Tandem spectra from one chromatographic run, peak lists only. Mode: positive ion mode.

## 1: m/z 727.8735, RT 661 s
117.096 100
175.138 87
389.252 73
409.271 72
417.267 72
438.292 84
446.289 81
447.296 93
467.311 61
475.310 88
504.332 81
505.338 86
563.378 78
621.422 70
679.462 72
695.457 68
725.491 78
725.825 65

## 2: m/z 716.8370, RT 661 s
117.096 82
389.254 74
395.256 74
409.270 83
419.265 75
424.275 92
438.291 94
447.295 93
453.297 100
467.311 80
482.318 100
496.332 75
505.337 85
511.338 82
621.420 82
651.431 73
679.460 97
709.472 88

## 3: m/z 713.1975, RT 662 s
117.096 100
175.138 74
389.253 70
409.269 65
419.265 64
424.275 82
438.290 70
447.295 85
453.296 72
467.312 64
482.317 92
505.337 76
511.339 72
563.376 75
621.419 63
651.431 67
679.463 92
709.471 83

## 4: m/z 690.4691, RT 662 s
667.457 97
667.792 100
668.127 69
668.461 38
668.798 15
669.131 6
671.200 4
671.447 3
686.805 19
687.138 28
687.471 24
687.809 11
687.966 4
688.143 4
688.215 6
688.471 8
688.723 5
688.967 4

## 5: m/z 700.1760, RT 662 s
117.096 89
157.128 42
175.137 42
389.253 38
402.263 37
431.284 38
447.297 44
489.327 38
505.338 59
563.377 39
621.421 39
665.449 37
679.465 41
682.133 49
682.465 47
696.812 69
697.141 100
697.479 65

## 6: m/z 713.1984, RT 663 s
117.096 100
175.137 59
395.254 64
409.270 57
419.264 70
424.275 72
438.290 67
447.295 73
453.297 71
467.311 63
482.318 67
505.338 65
511.338 64
563.379 57
621.421 66
651.429 55
679.461 75
709.474 65

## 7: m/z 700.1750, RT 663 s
117.096 98
157.127 55
175.137 70
389.256 58
409.272 58
431.282 53
438.292 61
447.294 78
460.305 71
491.323 65
505.337 76
549.363 52
563.378 58
621.420 71
665.443 57
679.460 69
697.143 100
697.477 61

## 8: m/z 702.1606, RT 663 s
117.096 9
175.138 9
389.253 8
402.264 7
409.269 10
431.284 9
433.279 9
438.290 9
447.296 11
460.304 8
467.311 7
489.327 7
496.334 7
505.334 9
563.379 9
621.419 9
679.459 8
702.150 100

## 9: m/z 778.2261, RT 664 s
99.086 58
115.081 44
117.097 100
157.127 61
175.138 85
233.179 40
438.291 43
447.294 39
490.318 34
505.336 37
519.332 45
548.357 37
563.378 38
679.464 53
774.523 48
774.860 86
775.194 44
775.527 36

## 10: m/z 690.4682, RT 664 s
117.097 7
175.140 5
438.289 4
667.458 78
667.792 100
668.128 56
668.462 27
668.794 12
671.195 6
671.454 4
686.804 48
687.140 88
687.474 73
687.808 31
687.975 5
688.142 13
688.226 9
688.467 11

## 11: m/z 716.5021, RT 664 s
117.096 5
389.254 4
409.270 4
419.264 4
424.275 4
438.290 4
447.295 5
453.297 5
467.313 4
482.317 4
505.336 4
511.338 4
563.377 4
621.419 4
651.430 3
679.464 5
709.472 4
716.492 100

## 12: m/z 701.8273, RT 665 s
117.096 75
175.137 81
375.241 71
389.254 83
402.263 90
409.271 86
431.284 84
433.280 76
438.291 93
447.295 100
460.305 86
467.312 83
489.324 74
491.322 79
505.338 83
621.421 84
665.448 76
679.463 80

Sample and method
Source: Mus musculus
Mass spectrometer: impact
Study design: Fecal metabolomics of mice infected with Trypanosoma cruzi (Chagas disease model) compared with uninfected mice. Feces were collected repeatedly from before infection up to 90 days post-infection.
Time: day 17 post-infection
Treatment: Trypanosoma cruzi infection (CL+Luc)
Material: feces
Extract: 50% methanol
Method: LC-MS C18 positive ESI, maXis Impact
Latitude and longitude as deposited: 32.84 N, 117.26 W
Infection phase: post
Health: Chagas disease (infected)
MassIVE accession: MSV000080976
